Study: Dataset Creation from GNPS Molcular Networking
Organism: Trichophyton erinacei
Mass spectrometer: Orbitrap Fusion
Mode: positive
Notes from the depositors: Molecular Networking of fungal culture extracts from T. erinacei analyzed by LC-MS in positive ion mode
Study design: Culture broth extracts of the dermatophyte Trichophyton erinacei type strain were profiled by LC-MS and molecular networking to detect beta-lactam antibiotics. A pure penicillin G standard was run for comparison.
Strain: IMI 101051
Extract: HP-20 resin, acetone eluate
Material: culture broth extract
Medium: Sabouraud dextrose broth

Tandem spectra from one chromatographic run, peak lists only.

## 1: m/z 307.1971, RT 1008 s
{"mzs": [262.111,261.182,252.112,251.161,226.219,176.143,148.131,120.035],
 "intensities": [2.7,35.6,7.1,100.0,7.5,13.5,54.9,4.9]}

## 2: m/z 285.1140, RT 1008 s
{"mzs": [271.025,270.024,268.044,267.058,266.069,258.072,257.048,255.985,255.071,254.059,253.095,243.033,242.043,240.120,239.023,229.128,225.079,215.119],
 "intensities": [19.0,100.0,3.8,7.0,5.5,7.4,57.0,3.1,5.9,4.7,2.6,3.1,4.1,2.6,7.4,11.5,3.5,2.6]}

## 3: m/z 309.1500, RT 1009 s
{"mzs": [292.121,291.096,282.121,281.121,264.060,263.116,211.008],
 "intensities": [3.9,19.5,27.5,100.0,8.4,5.2,2.6]}

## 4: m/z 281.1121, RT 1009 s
{"mzs": [271.205,269.964,264.847,263.997,263.047,253.072,239.185,238.042,235.061,225.128,213.095,211.114,210.099,196.114,182.233,170.118,168.993,168.034],
 "intensities": [6.3,12.2,6.4,23.1,73.1,13.7,11.6,8.2,6.4,7.0,14.3,12.1,43.1,100.0,28.2,5.9,5.9,71.9]}

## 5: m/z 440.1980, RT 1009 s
{"mzs": [423.131,422.139,421.243,413.158,412.128,411.229,397.221,396.265,395.190,394.184,393.115,392.124,353.153,346.186,328.077,327.078,310.052,309.067],
 "intensities": [31.1,70.0,12.9,10.1,11.7,10.8,4.7,6.4,19.7,41.4,33.9,100.0,4.6,7.5,5.5,10.7,10.0,33.6]}

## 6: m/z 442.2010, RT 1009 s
{"mzs": [424.169,423.212,414.209,413.113,406.172,405.140,397.086,396.150,395.165,394.070,393.165,354.249,353.136,344.108,325.104,310.086,264.062,228.127],
 "intensities": [47.0,100.0,23.2,31.2,6.0,7.9,9.8,45.3,36.4,8.4,62.8,9.1,6.4,5.4,38.2,11.0,10.2,7.3]}

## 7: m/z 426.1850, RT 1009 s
{"mzs": [409.169,408.212,382.223,381.177,380.181,379.121,378.134,332.163,327.136,309.974,309.049,279.072,261.086],
 "intensities": [13.8,33.8,2.4,7.1,33.0,21.3,100.0,4.9,7.1,3.2,17.9,2.1,2.6]}

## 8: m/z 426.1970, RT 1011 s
{"mzs": [409.148,408.139,398.159,382.117,381.153,380.162,379.155,378.145,362.170,332.170,328.103,327.111,310.103,309.105,281.095,261.115],
 "intensities": [11.9,41.3,4.8,2.5,10.6,40.7,24.7,100.0,3.2,4.6,2.5,10.4,6.9,27.8,2.3,3.2]}

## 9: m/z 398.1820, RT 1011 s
{"mzs": [381.293,380.154,379.034,370.133,353.151,352.170,330.060,327.079,326.107,313.082,312.317,309.128,308.200,299.153,285.137,270.897,257.141,198.253],
 "intensities": [33.5,100.0,4.3,3.9,4.6,4.9,4.2,23.5,52.6,25.9,6.0,9.8,6.1,8.4,21.6,4.6,13.5,3.7]}

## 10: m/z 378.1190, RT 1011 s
{"mzs": [360.142,334.136,333.119,332.122,316.196,280.081,279.085,262.064,261.031,234.021,233.032],
 "intensities": [3.0,2.3,42.7,100.0,2.7,14.4,31.4,34.8,72.4,7.3,8.1]}

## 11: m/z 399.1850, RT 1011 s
{"mzs": [381.184,372.066,371.204,370.199,358.111,357.159,353.215,327.261,325.203,300.184,286.089,285.129,258.104,257.171,254.174,241.158,195.177,186.129],
 "intensities": [11.3,6.0,100.0,5.7,9.8,52.3,50.0,3.4,17.6,7.2,5.4,53.0,4.0,5.7,5.3,13.3,3.5,3.1]}

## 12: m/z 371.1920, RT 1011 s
{"mzs": [354.208,353.254,342.196,336.180,335.196,327.219,325.201,285.075,275.182,258.062,256.105,255.116,241.170,240.116,212.166,195.078,194.141,186.193],
 "intensities": [9.4,100.0,14.2,11.8,28.4,17.1,41.2,12.6,21.8,12.4,15.7,10.3,22.3,20.4,22.1,16.5,21.3,15.6]}

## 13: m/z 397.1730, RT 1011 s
{"mzs": [380.241,379.229,371.150,370.095,369.127,361.326,357.147,354.085,353.160,352.043,351.232,323.297,309.103,300.104,285.193,283.103,265.887,236.159],
 "intensities": [28.5,64.0,10.4,37.2,100.0,13.1,25.6,15.3,11.3,13.7,50.6,11.3,12.2,10.6,22.4,11.6,15.3,10.2]}

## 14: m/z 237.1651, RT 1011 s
{"mzs": [228.080,227.096,219.090,210.054,209.124],
 "intensities": [4.3,25.2,2.3,17.8,100.0]}

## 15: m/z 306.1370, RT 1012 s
{"mzs": [289.162,288.123,279.225,278.165,277.022,262.241,261.194,255.218,250.024,249.055,238.056,237.059,236.223,235.089,192.032],
 "intensities": [7.5,7.5,2.9,6.5,4.6,8.0,3.2,11.0,3.1,4.1,12.8,100.0,2.3,2.8,2.8]}

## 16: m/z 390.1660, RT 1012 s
{"mzs": [373.180,372.141,363.123,362.148,346.154,345.111,344.151,293.058,292.029,278.061,277.062,276.093,275.084,261.025,250.094,249.095,248.131,247.139],
 "intensities": [3.3,4.8,3.1,17.4,11.6,3.5,2.7,10.0,4.5,3.1,23.3,12.0,5.9,6.5,8.2,100.0,86.0,46.5]}

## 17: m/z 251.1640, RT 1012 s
{"mzs": [224.200,223.145,195.061,180.116,154.141,153.020,152.076,140.084],
 "intensities": [7.3,100.0,3.5,3.0,5.2,2.9,33.9,23.6]}

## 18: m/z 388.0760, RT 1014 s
{"mzs": [360.111,345.125,344.110,291.071,276.104,275.081,248.082,247.132],
 "intensities": [8.7,2.1,6.9,8.0,4.5,18.5,25.4,100.0]}

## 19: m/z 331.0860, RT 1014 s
{"mzs": [288.044,287.070,279.133,261.035],
 "intensities": [25.9,100.0,2.6,24.7]}

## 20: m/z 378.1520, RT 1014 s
{"mzs": [333.966,333.171,332.141,280.115,279.086,261.989,261.074,234.085,233.089],
 "intensities": [2.1,40.3,100.0,9.6,27.8,27.1,88.3,4.0,13.0]}

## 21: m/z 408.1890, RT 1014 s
{"mzs": [391.190,390.239,381.232,380.207,379.173,378.144,363.205,362.158,333.191,332.128,310.149,309.155,292.012,291.078,279.084,277.085,263.136,261.009],
 "intensities": [5.0,19.8,4.4,25.4,44.6,100.0,13.6,37.8,3.5,10.5,5.3,13.0,17.2,41.4,3.6,20.2,7.2,2.9]}

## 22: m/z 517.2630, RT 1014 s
{"mzs": [500.139,499.170,498.233,490.176,489.187,488.225,474.188,472.259,471.182,470.166,459.125,404.101,387.190,386.350,385.070,353.109,343.143,269.016],
 "intensities": [71.7,100.0,50.4,66.1,71.5,18.2,30.6,42.7,43.6,26.6,34.5,16.1,21.2,19.0,22.5,20.7,35.1,16.5]}

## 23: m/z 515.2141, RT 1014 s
{"mzs": [498.209,497.257,488.127,487.176,486.277,480.127,479.200,472.151,471.119,470.174,469.190,444.256,441.196,402.215,385.135,384.126,351.179,322.394],
 "intensities": [72.9,100.0,36.5,53.6,15.9,7.5,13.5,9.7,19.6,29.5,36.8,8.1,7.1,12.2,8.8,8.4,7.3,9.0]}

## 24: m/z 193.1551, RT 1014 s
{"mzs": [175.040,157.070,145.085,135.017,117.104,115.077,99.117,89.004,85.088,81.029,72.997,58.936],
 "intensities": [100.0,34.1,39.6,6.7,62.4,6.2,46.4,2.5,13.9,13.3,6.4,3.2]}

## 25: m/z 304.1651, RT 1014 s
{"mzs": [304.168,287.183,285.050,275.087,262.093,261.144,260.157,258.235,249.093,248.157,247.124,246.043,235.149,234.021,221.155,218.002,190.126,169.031],
 "intensities": [68.9,8.2,11.8,13.0,27.3,91.6,33.9,11.7,12.9,100.0,23.4,9.7,24.7,17.9,15.2,9.4,18.5,19.5]}

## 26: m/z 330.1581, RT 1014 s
{"mzs": [313.165,312.138,311.141,303.124,302.164,301.128,300.178,299.211,289.105,288.117,287.092,286.172,285.111,284.122,283.164,272.090,218.066,215.027],
 "intensities": [5.7,9.6,14.3,35.3,100.0,11.6,3.8,4.4,18.6,67.0,8.2,3.9,9.3,4.4,5.1,2.7,2.8,3.6]}

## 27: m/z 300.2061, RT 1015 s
{"mzs": [283.169,273.161,272.098,261.168,260.072,259.106,255.978,255.123,254.110,248.093,247.085,244.094,215.092,214.098,199.195,198.107,193.192,187.137],
 "intensities": [28.3,30.4,23.8,38.4,23.7,69.2,14.1,100.0,26.9,36.4,51.2,35.4,46.6,13.5,20.6,13.0,20.1,28.1]}

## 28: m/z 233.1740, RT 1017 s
{"mzs": [216.112,215.146,206.122,205.197,204.151,178.001,177.055,165.115,149.117,137.106,136.111,80.054,70.034],
 "intensities": [2.3,5.8,6.2,100.0,2.2,2.9,26.5,10.0,4.9,2.0,49.9,5.5,2.9]}

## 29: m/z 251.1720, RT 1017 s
{"mzs": [234.047,233.046,232.086,224.202,223.237,222.213,209.891,209.132,207.117,206.122,205.174,195.075,194.115,183.048,167.049,165.060,152.071],
 "intensities": [4.9,8.4,3.1,2.5,42.3,3.1,6.3,100.0,3.7,5.1,21.4,3.0,2.2,2.9,2.2,2.3,3.8]}

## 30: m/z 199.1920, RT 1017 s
{"mzs": [182.140,181.168,172.076,171.144,170.006,158.063,156.058,154.083,153.095,152.050,150.010,143.988,143.116,136.160,131.055,128.139,86.111,67.911],
 "intensities": [3.7,21.1,18.1,37.8,4.3,4.6,3.6,24.0,42.7,5.2,2.4,2.9,20.4,54.9,3.1,2.8,100.0,4.8]}

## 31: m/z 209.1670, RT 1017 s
{"mzs": [195.061,192.124,191.188,190.139,182.155,181.167,167.118,166.088,165.075,164.078,163.183,153.026,150.077,149.103,138.099,137.152,125.145,86.068],
 "intensities": [7.8,55.3,100.0,11.7,19.8,82.5,6.0,16.3,22.9,74.4,26.9,6.1,6.0,19.9,8.0,9.0,11.1,53.1]}

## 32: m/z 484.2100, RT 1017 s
{"mzs": [467.117,466.177,465.185,457.084,456.190,455.211,448.263,439.198,438.234,437.149,436.217,395.217,385.099,371.046,370.322,354.110,353.109,343.154],
 "intensities": [11.9,61.6,31.5,9.1,100.0,34.4,19.8,10.0,21.1,15.3,17.6,11.9,9.0,24.0,7.9,8.4,53.1,7.9]}

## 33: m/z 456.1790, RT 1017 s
{"mzs": [439.128,438.161,437.148,427.359,413.161,411.192,410.177,393.106,384.995,372.133,371.093,370.139,344.073,343.145,342.277,337.098,310.054,228.073],
 "intensities": [16.9,29.6,23.1,9.7,16.0,32.3,88.8,35.6,10.3,11.7,100.0,24.3,12.1,93.3,15.9,16.8,11.8,12.4]}

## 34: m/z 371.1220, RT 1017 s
{"mzs": [353.115,352.284,344.200,343.105,342.220,328.052,326.140,325.033,315.109,272.989,259.102,242.099,214.114],
 "intensities": [17.8,2.4,12.0,100.0,11.9,2.1,2.2,2.9,3.8,3.4,7.7,8.7,2.5]}

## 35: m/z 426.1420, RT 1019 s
{"mzs": [409.155,408.180,382.072,381.143,380.185,379.157,378.159,362.161,332.117,328.056,327.095,310.125,309.109,261.074],
 "intensities": [10.1,41.8,2.3,8.0,34.6,20.7,100.0,2.0,5.6,2.4,8.1,3.8,23.1,4.5]}

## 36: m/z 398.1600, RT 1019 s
{"mzs": [382.186,381.021,380.120,379.158,370.254,354.117,352.010,327.089,326.122,313.115,312.256,309.132,308.157,303.065,285.119,283.211,251.228],
 "intensities": [2.3,15.6,100.0,2.7,4.3,2.4,3.1,9.3,72.7,13.9,7.8,7.1,7.6,2.1,19.9,2.9,2.2]}

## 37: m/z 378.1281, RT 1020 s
{"mzs": [333.852,333.061,332.136,307.081,280.140,279.143,263.934,262.095,261.115,251.041,233.108],
 "intensities": [2.7,62.9,97.9,8.1,18.1,35.2,2.6,39.8,100.0,4.6,10.3]}

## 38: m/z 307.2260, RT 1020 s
{"mzs": [280.171,279.208,223.121,195.016,194.142],
 "intensities": [3.4,100.0,2.8,3.1,58.1]}

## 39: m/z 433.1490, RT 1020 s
{"mzs": [416.078,415.213,414.174,406.181,405.189,404.152,392.130,391.179,390.130,388.143,387.151,361.208,360.255,335.105,319.091,287.196,286.070,285.193],
 "intensities": [7.1,26.7,19.9,20.4,76.3,20.8,8.0,44.6,8.1,22.2,100.0,6.9,6.4,7.3,7.6,11.2,10.7,60.5]}

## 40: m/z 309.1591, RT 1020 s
{"mzs": [299.123,292.135,291.104,282.084,281.087,278.918,265.034,263.089,261.023,249.965,233.139,225.145,211.026,207.095,197.166,180.081,179.111],
 "intensities": [16.1,4.5,20.6,12.8,100.0,6.4,2.2,5.9,7.9,3.7,2.6,24.0,4.6,12.9,2.2,4.3,13.0]}

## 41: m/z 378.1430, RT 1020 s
{"mzs": [361.009,360.182,349.321,333.009,332.143,331.320,292.179,279.114,278.350,261.795,261.047,251.036,233.065],
 "intensities": [2.3,4.1,3.2,5.9,100.0,3.0,2.5,27.0,2.3,4.2,76.0,2.4,11.5]}

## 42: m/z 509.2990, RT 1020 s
{"mzs": [492.207,491.301,490.212,482.211,481.236,480.228,473.333,472.348,464.239,463.218,462.235,455.341,454.436,437.302,395.236,378.158,325.176,307.142],
 "intensities": [19.7,96.5,16.8,8.3,14.0,9.7,100.0,5.3,10.3,7.3,5.5,31.6,4.9,14.6,6.3,5.8,6.6,13.2]}

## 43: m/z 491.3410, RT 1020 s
{"mzs": [474.274,473.320,472.213,463.343,462.211,456.265,455.330,437.345,419.387,359.278,333.172,331.129,315.275,307.203,289.161,263.242,143.105],
 "intensities": [4.1,100.0,5.0,4.4,2.2,2.2,49.1,23.9,5.1,3.3,2.5,3.6,2.0,13.9,4.6,2.1,3.2]}

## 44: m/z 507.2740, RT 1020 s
{"mzs": [490.261,489.300,480.274,479.232,478.242,471.316,463.161,462.255,461.286,453.389,418.205,410.201,409.215,394.080,376.082,348.004,315.181,281.186],
 "intensities": [43.4,100.0,24.8,67.2,11.9,25.2,11.7,24.5,18.8,9.5,7.0,7.5,11.7,9.6,5.9,8.9,6.2,12.0]}

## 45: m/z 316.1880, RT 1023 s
{"mzs": [298.153,289.174,288.134,280.111,271.111,270.138,243.044,226.071,225.103,192.091,181.124,180.118,169.103,168.092,167.054,131.079,103.074,91.105],
 "intensities": [10.7,5.6,30.4,5.3,26.8,100.0,4.3,4.8,25.9,3.6,17.3,30.7,24.6,80.2,25.0,15.3,15.4,6.3]}

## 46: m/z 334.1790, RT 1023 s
{"mzs": [317.154,316.167,307.108,306.145,289.136,288.146,270.126,261.099,260.125,210.142,186.104,185.081,168.036,156.059,131.069],
 "intensities": [5.2,19.9,2.0,8.7,23.9,100.0,7.4,2.0,6.5,2.1,3.5,6.0,7.8,2.6,2.6]}

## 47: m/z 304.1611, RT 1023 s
{"mzs": [286.249,276.131,260.166,259.116,258.131,213.157,168.098,156.045,155.059,154.093,131.035,91.071],
 "intensities": [3.9,8.3,2.3,21.5,100.0,2.3,4.8,13.9,14.2,4.2,2.1,5.2]}

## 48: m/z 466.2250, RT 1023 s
{"mzs": [449.239,448.227,447.213,439.235,438.192,437.205,421.123,420.187,419.251,417.235,406.993,369.243,351.220,345.266,335.268,317.189,310.069,307.288],
 "intensities": [53.6,100.0,63.5,47.3,52.1,38.6,42.7,34.3,24.2,17.3,12.7,20.4,11.0,9.5,11.2,13.7,9.5,11.9]}

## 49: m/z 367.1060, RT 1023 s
{"mzs": [350.017,349.052,278.042,277.078,259.020],
 "intensities": [9.5,37.8,17.6,100.0,2.9]}

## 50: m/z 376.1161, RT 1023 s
{"mzs": [291.110,278.042,277.096,259.956,259.019],
 "intensities": [5.2,16.7,100.0,2.7,18.9]}

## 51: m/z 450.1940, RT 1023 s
{"mzs": [433.161,432.183,431.237,423.245,422.182,421.199,408.152,405.981,405.225,403.213,377.205,359.848,350.011,337.073,336.237,320.141,309.159,304.366],
 "intensities": [30.4,51.7,25.7,20.8,100.0,28.5,6.5,16.2,20.3,16.4,7.5,12.0,13.1,40.2,17.9,6.4,6.2,6.1]}

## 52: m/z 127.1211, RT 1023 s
{"mzs": [100.072,99.088,98.102,82.105,70.085],
 "intensities": [3.5,100.0,6.8,43.4,12.4]}

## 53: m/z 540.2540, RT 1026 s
{"mzs": [523.186,522.290,521.255,513.255,512.265,511.276,496.244,495.240,494.335,493.270,444.286,443.210,427.220,416.177,415.191,330.110,280.092,252.136],
 "intensities": [11.3,21.3,6.3,34.0,100.0,8.9,8.8,7.0,4.3,4.3,5.7,25.2,7.6,6.7,25.0,6.2,17.7,7.6]}

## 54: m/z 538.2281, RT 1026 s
{"mzs": [521.189,520.212,511.167,510.164,509.175,494.242,493.195,492.207,464.163,425.200,421.262,409.157,408.137,407.263,397.110,379.100,373.161,362.410],
 "intensities": [39.9,68.4,41.1,100.0,6.8,13.1,19.8,34.5,5.4,16.2,8.4,6.6,16.9,8.4,5.2,5.2,8.9,6.0]}

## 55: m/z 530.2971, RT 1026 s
{"mzs": [514.178,513.293,512.400,486.284,485.170,446.236,445.175,418.200,417.260,416.111,411.183,366.221,348.016,298.077,295.115,269.105,267.144,227.184],
 "intensities": [24.2,100.0,10.8,11.5,20.0,19.6,86.4,14.1,37.5,8.1,18.9,22.8,6.8,20.7,15.5,6.8,18.5,15.9]}

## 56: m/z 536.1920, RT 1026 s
{"mzs": [519.207,518.188,517.346,509.174,508.168,507.309,492.202,491.245,490.159,488.194,462.256,429.241,422.159,404.174,392.182,282.133],
 "intensities": [14.9,43.3,7.6,39.5,100.0,7.3,3.7,8.8,15.5,2.4,5.4,3.8,2.1,4.1,2.2,7.5]}

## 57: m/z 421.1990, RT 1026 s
{"mzs": [405.124,404.182,403.082,394.178,393.187,392.421,376.131,375.170,308.119,262.189],
 "intensities": [2.3,2.9,11.5,23.0,100.0,9.1,2.1,3.7,3.4,12.9]}

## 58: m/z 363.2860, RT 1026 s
{"mzs": [360.370,358.274,346.175,345.230,344.166,336.142,322.389,320.133,307.134,268.027,267.176,264.796,263.227,262.081,209.889,209.113,195.110,191.102],
 "intensities": [3.7,3.4,26.2,100.0,6.1,4.7,3.6,7.3,26.4,5.1,25.5,3.4,3.1,3.8,9.3,88.0,29.9,4.5]}

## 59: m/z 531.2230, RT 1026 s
{"mzs": [515.262,514.230,513.241,512.277,504.217,503.253,502.232,488.274,486.206,485.198,484.138,464.261,417.189,415.218,399.133,387.250,371.158,359.225],
 "intensities": [13.0,40.4,100.0,61.8,43.5,68.3,38.0,12.7,25.0,37.2,30.7,15.8,16.8,24.9,27.3,12.8,12.9,14.4]}

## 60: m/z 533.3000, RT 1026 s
{"mzs": [516.215,515.300,514.268,505.213,504.253,496.244,489.450,488.395,487.085,486.232,419.114,417.139,415.193,395.220,390.301,367.194,361.257,285.218],
 "intensities": [12.8,100.0,59.6,15.5,54.8,16.9,11.2,16.1,8.2,26.1,6.2,6.3,25.2,7.0,7.2,9.9,16.0,10.9]}
